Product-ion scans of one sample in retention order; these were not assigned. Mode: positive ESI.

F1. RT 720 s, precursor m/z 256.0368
Peak m/z	Int.
171.021	100
113.071	56
215.011	52
187.016	50
189.032	47
233.022	26
205.027	12
212.048	8
85.076	4
170.025	4
256.038	3
173.000	3
191.012	2

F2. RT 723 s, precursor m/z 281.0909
Peak m/z	Int.
217.049	100
199.039	46
84.960	19
240.065	14
235.060	8
189.054	3
102.970	3
171.044	2

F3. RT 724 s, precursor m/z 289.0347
Peak m/z	Int.
224.992	100
206.982	62
223.993	18
248.008	17
189.017	15
225.039	10
207.027	6
205.983	5
90.977	5
190.995	4
243.005	2
222.993	2

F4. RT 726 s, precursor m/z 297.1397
Peak m/z	Int.
201.072	100
113.071	66
215.011	51
228.019	38
171.021	26
232.927	25
233.022	25
187.016	19
274.025	17
250.938	15
189.032	14
234.040	12
224.088	11
170.025	11
219.082	9
214.015	8
173.077	8
183.061	8

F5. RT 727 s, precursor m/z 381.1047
Peak m/z	Int.
316.975	100
286.964	92
298.963	82
270.905	68
288.916	60
220.906	43
137.069	34
217.049	31
316.915	29
268.953	24
258.969	22
288.978	18
339.991	17
201.072	17
232.890	16
199.039	16
272.948	15
113.071	14

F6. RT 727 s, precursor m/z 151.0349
Peak m/z	Int.
111.020	100
119.063	68
88.004	67
97.009	49
87.004	33
108.056	26
113.071	25
115.964	21
128.019	19
113.963	17
100.024	16
96.020	15
110.020	15
138.980	14
133.974	13
78.999	9
105.026	8
131.974	8

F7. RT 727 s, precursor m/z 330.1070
Peak m/z	Int.
234.040	100
266.872	73
284.883	55
215.012	53
244.888	41
284.845	39
283.885	39
265.886	38
226.877	38
113.071	37
171.021	29
233.023	29
252.050	28
90.977	27
187.016	27
225.881	21
237.891	20
237.910	19

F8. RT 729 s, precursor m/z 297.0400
Peak m/z	Int.
113.071	100
215.011	91
201.072	84
228.019	58
171.021	49
233.022	42
187.016	32
274.025	27
189.032	25
232.927	22
250.938	16
170.025	14
214.976	13
214.016	13
256.037	10
232.025	10
224.088	9
205.027	8

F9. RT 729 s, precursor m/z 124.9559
Peak m/z	Int.
81.014	100
90.020	79
60.958	40
72.009	16
83.060	6
99.025	6
102.022	4

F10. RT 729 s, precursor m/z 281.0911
Peak m/z	Int.
217.049	100
199.039	45
84.960	18
240.065	13
235.060	9
189.054	3
102.970	3

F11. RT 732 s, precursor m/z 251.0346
Peak m/z	Int.
113.071	100
186.928	24
173.000	21
203.881	16
137.069	12
200.996	11
227.944	10
226.897	10
210.033	10
227.897	9
191.012	8
186.009	8
169.027	8
228.019	5
168.917	5
204.881	5
204.929	5
115.087	5

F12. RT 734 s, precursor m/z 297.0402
Peak m/z	Int.
215.011	100
113.071	77
171.021	49
233.021	48
201.072	35
187.016	34
228.020	31
189.032	27
274.025	17
214.974	11
256.037	11
205.027	9
232.986	7
212.048	6
230.035	5
224.088	4
186.008	4
232.926	4

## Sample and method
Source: Equus asinus
Instrument: Q Exactive
Method: LC-MS/MS, Q Exactive, DDA
Material: feces
Extract: 50% methanol
Data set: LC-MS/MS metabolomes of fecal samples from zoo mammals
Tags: Feces
MassIVE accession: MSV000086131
